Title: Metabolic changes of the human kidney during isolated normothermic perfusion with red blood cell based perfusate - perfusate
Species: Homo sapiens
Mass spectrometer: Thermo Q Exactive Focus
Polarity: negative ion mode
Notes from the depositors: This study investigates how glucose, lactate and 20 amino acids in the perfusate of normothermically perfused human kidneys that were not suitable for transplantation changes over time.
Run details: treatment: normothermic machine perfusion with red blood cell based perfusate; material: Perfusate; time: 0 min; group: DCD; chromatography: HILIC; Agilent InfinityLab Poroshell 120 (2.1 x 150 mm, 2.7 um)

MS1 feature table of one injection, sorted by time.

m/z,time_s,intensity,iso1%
141.011,113,4.8e4,-
214.859,113,3.4e4,-
177.905,113,4.3e4,-
258.991,113,3.5e4,-
174.887,114,1.5e5,-
124.984,114,1.2e5,-
128.949,114,8.4e4,-
217.854,114,7.8e4,-
201.906,114,6.7e4,-
152.939,114,5.6e4,-
338.067,114,5.4e4,-
234.986,114,3.2e4,-
100.933,114,1.8e5,-
131.944,114,1.5e5,-
151.043,114,1.3e5,-
336.070,114,1.1e5,-
181.991,114,1.1e5,-
113.926,114,9.4e4,-
253.111,114,8.9e4,-
176.983,114,6.3e4,-
135.047,114,6.0e4,-
154.947,114,5.5e4,-
232.979,114,4.9e4,-
278.073,114,3.7e4,-
201.983,114,3.5e4,-
174.951,114,3.3e4,-
275.036,114,3.3e4,-
133.924,114,3.1e4,-
279.960,114,2.9e4,-
118.969,114,7.5e4,-
186.973,114,4.2e4,-
344.037,114,3.4e4,-
173.957,114,3.4e4,-
179.902,114,3.0e4,-
143.155,115,2.0e5,-
166.022,115,1.2e5,-
156.005,115,9.7e4,-
150.002,115,3.5e4,-
116.972,116,2.1e5,-
99.925,116,6.1e4,-
243.062,116,3.2e4,-
180.033,116,6.5e4,-
146.025,116,6.5e4,-
270.088,116,5.3e4,-
201.017,116,5.1e4,-
95.980,116,4.3e4,-
136.991,116,3.4e4,-
131.061,116,3.2e4,-
156.001,116,2.2e5,-
240.100,116,1.5e5,-
110.976,116,5.0e4,-
249.099,116,4.6e4,-
310.207,116,4.3e4,-
197.115,116,3.5e4,-
165.997,116,3.2e4,-
135.047,117,3.7e4,-
116.962,117,4.3e4,-
241.092,117,8.8e4,-
88.012,117,7.0e4,-
207.012,117,5.6e4,-
261.077,117,4.7e4,-
241.099,117,4.3e4,-
202.069,117,4.2e4,-
305.081,117,3.0e4,-
213.964,118,1.5e5,-
203.063,118,1.4e5,-
168.999,118,1.0e5,-
204.128,118,7.1e4,-
353.199,118,4.8e4,-
206.128,118,4.0e4,-
430.193,118,2.4e5,21
156.998,118,1.4e5,-
240.094,118,6.5e4,-
157.005,118,6.1e4,-
280.069,118,5.3e4,-
210.931,118,3.5e4,-
118.932,118,1.2e5,-
160.046,118,6.5e4,-
151.061,118,4.7e4,-
222.080,119,2.0e5,-
297.152,119,2.0e5,-
158.049,119,1.9e5,-
236.096,119,1.4e5,-
171.012,119,1.1e5,-
120.035,119,1.1e5,-
256.994,119,9.4e4,-
309.280,119,6.8e4,-
199.064,119,6.7e4,-
238.092,119,3.5e4,-
173.990,119,3.3e4,-
303.232,119,2.6e5,22
343.266,119,7.4e4,-
199.035,119,6.8e4,-
381.373,119,6.6e4,-
353.013,119,5.6e4,-
353.342,119,5.3e4,-
250.111,119,5.0e4,-
434.892,119,3.8e4,-
367.358,119,1.8e5,24
339.326,119,8.2e4,-
395.389,119,7.7e4,-
297.279,119,7.4e4,-
305.248,119,6.9e4,-
179.057,119,6.5e4,-
307.264,119,6.0e4,-
295.264,119,5.4e4,-
235.973,119,4.8e4,-
194.049,119,4.2e4,-
309.086,119,3.4e4,-
217.030,119,3.1e4,-
345.281,120,2.7e5,18
315.209,120,2.3e5,24
427.379,120,2.3e5,27
375.220,120,1.7e5,-
341.222,120,1.4e5,-
293.179,120,1.1e5,-
312.172,120,1.0e5,-
365.267,120,9.8e4,-
309.173,120,9.1e4,-
327.233,120,7.8e4,-
344.285,120,7.4e4,-
570.350,120,7.2e4,-
329.269,120,6.5e4,-
277.059,120,6.4e4,-
185.049,120,5.4e4,-
567.535,120,5.3e4,-
202.996,120,5.0e4,-
218.991,120,5.0e4,-
243.036,120,4.9e4,-
233.918,120,4.8e4,-
343.219,120,4.8e4,-
295.107,120,4.2e4,-
229.020,120,4.2e4,-
248.051,120,3.6e4,-
206.973,120,3.0e4,-
343.285,120,1.7e5,-
96.922,120,1.6e5,-
140.986,120,1.6e5,-
511.473,120,1.4e5,-
337.236,120,1.4e5,-
539.504,120,1.3e5,30
215.032,120,1.1e5,-
225.069,120,1.0e5,-
279.994,120,9.7e4,-
128.035,120,8.8e4,-
349.205,120,8.7e4,-
421.329,120,8.7e4,-
542.318,120,8.5e4,-
365.236,120,8.1e4,-
197.060,120,7.8e4,-
289.193,120,7.8e4,-
137.024,120,7.6e4,-
341.269,120,5.5e4,-
303.039,120,5.5e4,-
285.134,120,4.7e4,-
133.992,120,3.7e4,-
280.991,120,2.7e5,-
313.191,120,2.3e5,19
349.352,120,2.2e5,-
239.201,120,1.4e5,-
315.041,120,1.3e5,-
510.611,120,1.3e5,-
97.965,120,1.0e5,-
289.341,120,9.4e4,-
152.002,120,8.8e4,-
337.205,120,7.5e4,-
204.976,120,7.5e4,-
315.382,120,7.1e4,-
302.984,120,6.7e4,-
214.047,120,6.3e4,-
226.006,120,6.1e4,-
300.376,120,5.7e4,-
377.450,120,5.4e4,-
131.957,120,5.1e4,-
258.921,120,4.6e4,-
186.044,120,3.6e4,-
609.140,120,3.4e4,-
197.958,120,3.2e4,-
146.045,121,1.8e5,-
327.253,121,1.7e5,22
187.097,121,1.5e5,-
225.186,121,1.3e5,-
312.330,121,1.1e5,-
323.189,121,8.6e4,-
340.958,121,8.0e4,-
251.352,121,7.8e4,-
336.374,121,7.5e4,-
397.479,121,7.2e4,-
399.489,121,7.1e4,-
117.983,121,5.5e4,-
187.028,121,4.7e4,-
123.021,121,4.7e4,-
76.970,121,4.4e4,-
420.467,121,4.2e4,-
119.980,121,4.1e4,-
152.883,121,2.3e5,-
151.026,121,2.2e5,-
213.186,121,1.9e5,-
272.062,121,1.9e5,-
313.386,121,1.6e5,-
